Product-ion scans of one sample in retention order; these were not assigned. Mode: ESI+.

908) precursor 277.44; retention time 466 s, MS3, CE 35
peak_mz | Abund
:-: | :-:
251.2419 | 150
266.3535 | 46
270.4211 | 999

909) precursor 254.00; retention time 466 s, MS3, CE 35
peak_mz | Abund
:-: | :-:
96.9394 | 40
129.0939 | 49
130.0976 | 75
147.2015 | 165
160.6738 | 54
194.1633 | 999
195.1593 | 905
196.1529 | 103
237.0667 | 751
238.9214 | 338
248.2880 | 717

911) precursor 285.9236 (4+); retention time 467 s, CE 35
peak_mz | Abund
:-: | :-:
130.0327 | 54
147.0784 | 79
229.9269 | 73
231.1665 | 67
234.6430 | 265
238.5808 | 57
247.9772 | 64
251.2068 | 395
251.8112 | 110
254.0519 | 440
260.2823 | 96
270.2807 | 184
274.7200 | 106
275.3571 | 49
277.3912 | 999
290.9015 | 49
296.9156 | 63
303.0910 | 56
311.8671 | 628
326.4144 | 537
332.4302 | 202
338.4146 | 470
375.4239 | 54
380.4339 | 179
382.3926 | 144
383.4182 | 46
412.2641 | 60
429.5912 | 93
458.3509 | 67
519.4369 | 54

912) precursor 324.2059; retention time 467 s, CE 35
peak_mz | Abund
:-: | :-:
268.1601 | 999

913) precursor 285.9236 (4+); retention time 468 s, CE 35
peak_mz | Abund
:-: | :-:
130.0552 | 45
147.0766 | 113
231.1665 | 57
234.5769 | 261
251.3363 | 452
254.0868 | 303
260.2633 | 127
270.4694 | 227
274.9791 | 186
277.4262 | 999
303.2853 | 60
311.8795 | 562
312.8925 | 68
326.3283 | 374
327.0382 | 145
332.4218 | 278
338.4694 | 500
360.5268 | 40
380.2786 | 104
382.3536 | 113
412.3551 | 51
429.5596 | 111
458.4579 | 49

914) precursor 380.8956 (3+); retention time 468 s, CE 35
peak_mz | Abund
:-: | :-:
147.0386 | 50
231.1597 | 74
251.2426 | 200
284.3226 | 105
303.2914 | 49
311.7007 | 857
312.3892 | 238
361.4330 | 56
364.4349 | 51
365.4497 | 63
369.3498 | 280
370.0214 | 90
371.6453 | 167
412.1689 | 53
429.4791 | 155
444.5080 | 41
453.2065 | 60
458.3056 | 99
489.1196 | 999
490.0674 | 46
493.3900 | 45
498.0835 | 335
501.4557 | 112
507.1489 | 228
519.4394 | 526
520.4800 | 130
525.4374 | 68
622.4787 | 236
623.4974 | 105

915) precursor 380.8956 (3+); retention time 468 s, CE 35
peak_mz | Abund
:-: | :-:
146.9623 | 59
231.2162 | 45
251.2909 | 194
254.3507 | 41
284.2109 | 46
303.1920 | 51
311.8740 | 999
312.8833 | 64
364.3797 | 44
365.4283 | 105
369.4397 | 258
371.6666 | 114
429.5177 | 188
458.3912 | 45
488.9120 | 539
489.5979 | 335
493.1202 | 44
498.1429 | 171
501.4387 | 42
507.0869 | 299
519.4178 | 444
520.5684 | 151
541.4343 | 56
622.4692 | 173

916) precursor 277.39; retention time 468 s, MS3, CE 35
peak_mz | Abund
:-: | :-:
251.2124 | 162
266.3627 | 131
270.3104 | 999

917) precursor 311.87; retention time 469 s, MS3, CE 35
peak_mz | Abund
:-: | :-:
129.1466 | 222
129.9607 | 46
146.9644 | 385
183.0848 | 273
211.0784 | 362
247.9056 | 115
265.1062 | 41
266.6031 | 130
279.7702 | 202
280.7509 | 128
284.3081 | 558
285.2621 | 92
294.7499 | 146
303.1882 | 999

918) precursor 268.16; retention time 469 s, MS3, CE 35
peak_mz | Abund
:-: | :-:
212.1030 | 999
252.1143 | 70

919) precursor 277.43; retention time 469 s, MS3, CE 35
peak_mz | Abund
:-: | :-:
251.2659 | 76
260.4052 | 42
266.1628 | 54
270.2697 | 999
270.9010 | 47

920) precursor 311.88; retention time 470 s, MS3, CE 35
peak_mz | Abund
:-: | :-:
129.8288 | 534
147.0741 | 382
183.2035 | 847
210.8376 | 969
263.2872 | 89
266.2597 | 99
280.2248 | 389
284.2347 | 312
294.3941 | 999

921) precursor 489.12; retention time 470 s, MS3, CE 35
peak_mz | Abund
:-: | :-:
231.2274 | 999
300.2395 | 59
363.4404 | 69
421.0832 | 76
459.5351 | 48
471.2539 | 43
474.4669 | 56
477.4366 | 52
480.4838 | 425

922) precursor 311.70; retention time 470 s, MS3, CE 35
peak_mz | Abund
:-: | :-:
101.9984 | 68
147.1166 | 247
183.1951 | 316
211.0833 | 94
249.1288 | 64
266.3378 | 156
271.7639 | 208
280.2728 | 220
284.1223 | 925
294.3510 | 288
303.3820 | 999

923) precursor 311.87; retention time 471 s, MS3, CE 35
peak_mz | Abund
:-: | :-:
128.9929 | 83
129.8540 | 98
146.9055 | 202
182.9903 | 234
211.0710 | 171
212.4471 | 52
247.6745 | 171
265.9404 | 154
280.2028 | 220
284.0385 | 574
286.5413 | 43
294.1568 | 999
303.0331 | 685
303.7498 | 383

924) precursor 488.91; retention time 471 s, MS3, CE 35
peak_mz | Abund
:-: | :-:
162.1219 | 63
231.2163 | 999
232.1670 | 121
233.4394 | 49
365.9168 | 69
382.6902 | 62
410.9278 | 63
459.5706 | 480
480.2455 | 647

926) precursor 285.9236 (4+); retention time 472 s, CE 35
peak_mz | Abund
:-: | :-:
147.0621 | 92
229.8247 | 83
231.1230 | 78
234.6285 | 198
251.3735 | 401
254.0264 | 489
255.2462 | 42
260.3250 | 78
270.3532 | 200
274.8624 | 92
277.3691 | 999
290.9444 | 47
294.4271 | 52
298.5107 | 85
303.2744 | 51
311.8672 | 593
326.4180 | 570
327.0910 | 73
332.3515 | 210
338.3794 | 441
339.1599 | 71
371.7047 | 72
375.4775 | 43
380.3669 | 218
382.2977 | 136
429.4160 | 78
458.4782 | 70

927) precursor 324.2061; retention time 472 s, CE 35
peak_mz | Abund
:-: | :-:
268.1368 | 999

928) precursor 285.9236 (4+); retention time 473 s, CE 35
peak_mz | Abund
:-: | :-:
147.0090 | 63
231.0479 | 65
234.5711 | 165
247.8643 | 40
251.3387 | 391
254.1344 | 281
260.2208 | 60
270.3761 | 160
274.8900 | 69
277.3206 | 999
290.9180 | 69
303.3623 | 49
311.8880 | 469
326.3433 | 479
327.0752 | 88
332.4492 | 208
338.4709 | 415
365.5370 | 46
380.4543 | 123
382.4140 | 111
412.2746 | 49
429.5128 | 83
519.4502 | 42

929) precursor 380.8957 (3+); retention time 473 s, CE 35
peak_mz | Abund
:-: | :-:
147.0055 | 53
231.0917 | 69
251.1932 | 163
254.1287 | 54
311.8524 | 999
326.3275 | 41
364.3641 | 53
365.7436 | 80
369.3943 | 251
371.4667 | 97
412.4026 | 58
429.5221 | 227
458.3156 | 49
489.0725 | 692
490.0309 | 42
498.1346 | 218
499.0208 | 42
501.3708 | 85
507.1170 | 200
519.4263 | 476
520.4830 | 177
541.6266 | 74
622.5594 | 141
623.4499 | 46

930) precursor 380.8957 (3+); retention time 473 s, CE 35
peak_mz | Abund
:-: | :-:
146.9915 | 45
231.2422 | 68
251.3259 | 280
260.4077 | 57
284.0987 | 52
303.5692 | 56
311.8377 | 999
312.6914 | 80
339.1331 | 66
360.1540 | 51
363.3417 | 107
364.3506 | 86
365.4561 | 74
369.4571 | 150
370.1471 | 127
371.4397 | 156
375.1273 | 46
412.3586 | 63
429.7838 | 219
444.5579 | 62
480.8246 | 45
489.0590 | 701
498.1173 | 217
501.3509 | 48
502.3573 | 41
507.0859 | 358
519.5391 | 458
520.5437 | 201
525.2933 | 43
541.7655 | 99
622.4909 | 162
623.5119 | 67
747.7838 | 41
857.6567 | 51

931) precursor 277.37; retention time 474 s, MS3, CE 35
peak_mz | Abund
:-: | :-:
234.7727 | 49
251.2736 | 165
260.2277 | 102
266.3867 | 49
270.3618 | 999

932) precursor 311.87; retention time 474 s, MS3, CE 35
peak_mz | Abund
:-: | :-:
100.9201 | 49
112.8613 | 44
147.1120 | 367
183.0708 | 69
211.0228 | 469
212.0093 | 69
231.3104 | 45
266.0922 | 164
267.2619 | 84
280.3362 | 333
284.1437 | 446
285.2481 | 143
294.2436 | 592
303.2858 | 999

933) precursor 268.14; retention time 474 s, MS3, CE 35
peak_mz | Abund
:-: | :-:
212.0757 | 999
252.1743 | 74

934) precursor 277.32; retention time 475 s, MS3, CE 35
peak_mz | Abund
:-: | :-:
234.5573 | 89
251.2876 | 177
260.1248 | 95
266.2800 | 124
270.4167 | 999

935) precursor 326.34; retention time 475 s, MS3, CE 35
peak_mz | Abund
:-: | :-:
153.9654 | 61
183.4605 | 184
229.7555 | 999
230.6140 | 303
232.0630 | 171
234.9529 | 107
251.4631 | 231
252.2857 | 123
254.0677 | 94
260.1620 | 577
260.9081 | 259
298.1612 | 906
299.3725 | 114
299.9899 | 54
307.0125 | 149
308.7855 | 139
320.7082 | 257

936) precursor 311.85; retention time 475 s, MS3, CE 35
peak_mz | Abund
:-: | :-:
130.1145 | 999
211.4499 | 339
268.7790 | 685
284.3610 | 554
303.3358 | 954

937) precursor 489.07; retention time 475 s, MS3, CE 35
peak_mz | Abund
:-: | :-:
156.9746 | 61
186.0487 | 103
231.1834 | 598
347.4043 | 53
459.5433 | 355
479.9571 | 999
481.3188 | 51

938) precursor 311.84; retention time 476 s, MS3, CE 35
peak_mz | Abund
:-: | :-:
101.0215 | 70
130.2293 | 47
146.9854 | 382
148.0052 | 101
211.0390 | 295
231.0688 | 68
248.2525 | 281
249.2679 | 197
250.2956 | 52
266.3381 | 344
280.3041 | 290
284.0143 | 839
294.1497 | 999
303.3512 | 474
308.6201 | 87

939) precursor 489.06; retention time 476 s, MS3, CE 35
peak_mz | Abund
:-: | :-:
185.9659 | 114
231.2109 | 999
480.9838 | 260

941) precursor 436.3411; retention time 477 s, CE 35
peak_mz | Abund
:-: | :-:
391.1241 | 999
423.8235 | 120

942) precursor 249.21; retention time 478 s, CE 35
peak_mz | Abund
:-: | :-:
117.0092 | 131
166.1082 | 42
172.9252 | 999
174.8635 | 53
213.0497 | 79
220.9929 | 72

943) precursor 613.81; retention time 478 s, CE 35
peak_mz | Abund
:-: | :-:
398.0364 | 344
470.2773 | 208
534.4520 | 373
572.3902 | 309
576.6176 | 338
589.3629 | 491
591.6358 | 179
596.2098 | 999

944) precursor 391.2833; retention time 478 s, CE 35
peak_mz | Abund
:-: | :-:
114.1158 | 71
149.1793 | 999
149.9430 | 686
166.9807 | 465
167.8832 | 347
260.1681 | 352
261.1126 | 201
262.0624 | 52
279.1780 | 742
280.1190 | 868
297.0723 | 56
318.9639 | 54
323.9617 | 136
347.2082 | 82
348.7878 | 178
351.7711 | 340
360.9414 | 102
362.2922 | 86
374.6823 | 432
379.0841 | 531
382.0818 | 117
384.8139 | 80
385.9627 | 280

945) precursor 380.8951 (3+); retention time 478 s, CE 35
peak_mz | Abund
:-: | :-:
92.2882 | 42
231.1608 | 117
251.9457 | 144
284.2838 | 76
312.2032 | 945
316.6513 | 60
336.0112 | 56
359.9305 | 192
363.2218 | 55
364.5405 | 206
369.5129 | 311
371.3879 | 195
375.3441 | 454
412.1791 | 46
429.2100 | 117
459.3784 | 198
484.5355 | 121
489.1797 | 976
519.4263 | 999
520.4453 | 210
541.7814 | 288
605.6204 | 148
622.5577 | 137
820.5231 | 57

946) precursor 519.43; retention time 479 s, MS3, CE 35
peak_mz | Abund
:-: | :-:
226.2110 | 141
253.2592 | 108
337.4025 | 116
345.1368 | 57
366.3442 | 146
433.5573 | 52
458.4370 | 138
474.3080 | 211
475.1302 | 61
475.8641 | 144
484.5936 | 204
501.4078 | 999
502.4818 | 96

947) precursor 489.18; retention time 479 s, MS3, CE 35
peak_mz | Abund
:-: | :-:
231.1401 | 999
232.1714 | 880
425.4474 | 171
458.5996 | 168
479.9396 | 743
480.5563 | 733

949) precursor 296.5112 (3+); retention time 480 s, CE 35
peak_mz | Abund
:-: | :-:
146.9762 | 49
249.1922 | 47
276.1968 | 51
279.4286 | 189
285.3123 | 594
291.0361 | 999
311.9003 | 208
353.9188 | 186
362.6077 | 151
371.7220 | 220
372.4535 | 52
380.5082 | 384
412.3269 | 54

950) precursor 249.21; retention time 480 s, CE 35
peak_mz | Abund
:-: | :-:
100.9493 | 77
114.8632 | 290
117.0123 | 114
172.9460 | 999
174.7939 | 58
193.0370 | 79
202.9473 | 94
221.0957 | 75

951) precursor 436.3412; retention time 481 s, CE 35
peak_mz | Abund
:-: | :-:
391.0951 | 999

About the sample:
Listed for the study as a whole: food metagenome, blank sample
MS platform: LTQ-FT (Thermo Fisher Scientific)
This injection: organism: food metagenome; food: Cheeses (processed)
Study: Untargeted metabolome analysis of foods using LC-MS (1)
